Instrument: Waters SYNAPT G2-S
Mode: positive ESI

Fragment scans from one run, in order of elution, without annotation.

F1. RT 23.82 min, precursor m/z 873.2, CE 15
220.3|538, 365.5|613, 417.7|1000, 435.7|538, 479.7|667, 525.7|484, 557.2|484, 585.1|505, 602.9|484, 772.4|634

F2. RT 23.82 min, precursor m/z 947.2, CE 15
203.8|277, 355.9|548, 488.2|387, 518.6|774, 520.9|1000, 614.9|329, 757.8|419, 814.2|387, 835.4|632, 879.2|432

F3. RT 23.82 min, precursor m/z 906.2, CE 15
207.0|177, 221.1|717, 267.0|199, 281.0|803, 282.0|280, 341.0|354, 342.0|169, 355.1|1000, 429.1|627, 906.2|487

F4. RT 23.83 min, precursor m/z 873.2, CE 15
66.6|554, 285.0|406, 339.5|459, 429.1|487, 448.0|432, 469.8|1000, 512.8|378, 577.5|554, 653.5|432, 857.9|554

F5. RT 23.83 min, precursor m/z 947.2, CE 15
172.1|1000, 230.1|446, 251.0|677, 385.3|461, 390.7|554, 429.1|338, 629.0|492, 873.4|554, 919.0|369, 947.2|646

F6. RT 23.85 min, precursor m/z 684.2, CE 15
207.0|481, 221.1|375, 281.0|364, 325.0|156, 341.0|1000, 342.0|373, 343.0|152, 355.1|285, 429.1|653, 430.1|290

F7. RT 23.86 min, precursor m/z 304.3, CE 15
53.6|100, 91.1|219, 91.2|86, 105.4|105, 189.3|178, 211.6|103, 212.2|559, 235.0|108, 267.8|127, 304.3|1000

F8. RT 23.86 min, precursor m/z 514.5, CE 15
240.3|161, 241.3|88, 422.5|325, 422.5|124, 423.5|124, 427.4|61, 454.0|65, 469.8|85, 489.0|79, 514.5|1000

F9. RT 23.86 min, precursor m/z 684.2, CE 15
207.0|549, 221.1|628, 267.0|455, 341.0|1000, 342.0|400, 343.0|363, 355.1|719, 429.1|937, 430.1|395, 684.2|349

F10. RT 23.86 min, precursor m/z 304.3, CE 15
51.5|206, 91.1|900, 159.3|103, 212.2|887, 213.2|285, 229.1|121, 239.5|135, 270.1|121, 302.6|182, 304.3|1000

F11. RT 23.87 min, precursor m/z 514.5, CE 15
87.0|55, 91.1|59, 240.3|471, 241.3|122, 251.0|44, 308.6|82, 352.4|84, 422.5|661, 423.5|256, 514.5|1000

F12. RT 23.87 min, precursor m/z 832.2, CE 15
221.1|458, 222.1|113, 267.0|193, 281.0|631, 282.0|154, 355.1|1000, 356.1|304, 357.1|142, 415.0|124, 832.2|321

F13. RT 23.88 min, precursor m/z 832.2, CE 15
221.1|422, 222.1|145, 267.0|285, 281.0|786, 282.0|146, 341.0|183, 355.0|236, 355.1|1000, 356.1|270, 832.2|392

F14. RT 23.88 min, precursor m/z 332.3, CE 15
60.2|36, 91.1|324, 108.8|28, 157.0|34, 165.0|26, 240.3|547, 241.3|36, 241.3|116, 254.8|25, 332.3|1000

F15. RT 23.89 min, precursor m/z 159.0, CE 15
57.3|76, 59.1|105, 84.7|67, 113.0|137, 125.1|114, 142.6|70, 157.3|1000, 157.5|162, 159.0|124

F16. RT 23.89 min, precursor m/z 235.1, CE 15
77.0|239, 117.6|846, 124.0|323, 214.7|338, 235.0|1000

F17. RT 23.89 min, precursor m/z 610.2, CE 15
73.0|141, 221.1|309, 267.0|355, 281.0|367, 282.0|135, 355.1|1000, 356.1|203, 356.1|149, 357.1|171, 610.2|166

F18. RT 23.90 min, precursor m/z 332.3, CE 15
91.1|163, 119.1|13, 138.9|76, 157.0|19, 163.0|16, 195.0|15, 203.6|16, 240.3|437, 241.3|44, 332.3|1000

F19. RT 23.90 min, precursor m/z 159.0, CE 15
63.0|1000, 78.0|709, 104.3|452, 123.0|742

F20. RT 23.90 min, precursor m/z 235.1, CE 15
150.0|366, 161.0|342, 165.0|1000, 199.9|902, 202.0|878, 221.1|780

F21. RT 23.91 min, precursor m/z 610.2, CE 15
147.1|180, 221.1|313, 267.0|682, 281.0|268, 355.1|1000, 356.1|376, 357.1|167, 401.0|292, 402.0|164, 610.2|167

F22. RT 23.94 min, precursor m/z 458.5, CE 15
58.4|167, 74.2|200, 137.5|169, 194.6|221, 201.1|183, 202.2|174, 359.6|221, 366.4|914, 376.9|204, 458.5|1000

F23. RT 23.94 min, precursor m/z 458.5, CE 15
91.1|99, 212.2|95, 339.8|101, 351.8|89, 366.4|357, 367.4|146, 367.4|124, 431.7|81, 450.8|200, 458.5|1000

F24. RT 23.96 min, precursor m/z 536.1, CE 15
147.1|347, 277.7|104, 281.0|1000, 282.0|418, 283.0|121, 325.0|99, 327.0|234, 328.0|151, 418.1|150, 436.0|115

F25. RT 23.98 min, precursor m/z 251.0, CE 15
139.0|1000

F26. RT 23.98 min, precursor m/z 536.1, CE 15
147.1|299, 207.0|169, 265.0|335, 281.0|1000, 282.0|380, 282.1|98, 283.0|277, 327.0|283, 341.0|247, 416.0|174

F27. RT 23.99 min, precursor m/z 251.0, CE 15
128.9|1000, 157.0|905

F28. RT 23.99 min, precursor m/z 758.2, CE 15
147.1|287, 207.0|167, 221.1|308, 281.0|1000, 282.0|364, 341.0|577, 342.0|143, 355.1|196, 415.0|149, 758.2|232

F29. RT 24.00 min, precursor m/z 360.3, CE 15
91.1|370, 110.1|98, 184.3|72, 219.9|76, 268.3|810, 268.7|72, 269.3|168, 312.7|68, 335.5|68, 360.3|1000

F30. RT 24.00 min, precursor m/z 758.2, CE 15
147.1|230, 207.0|188, 221.1|319, 281.0|1000, 282.0|240, 327.0|225, 341.0|484, 342.0|208, 415.0|189, 758.2|246
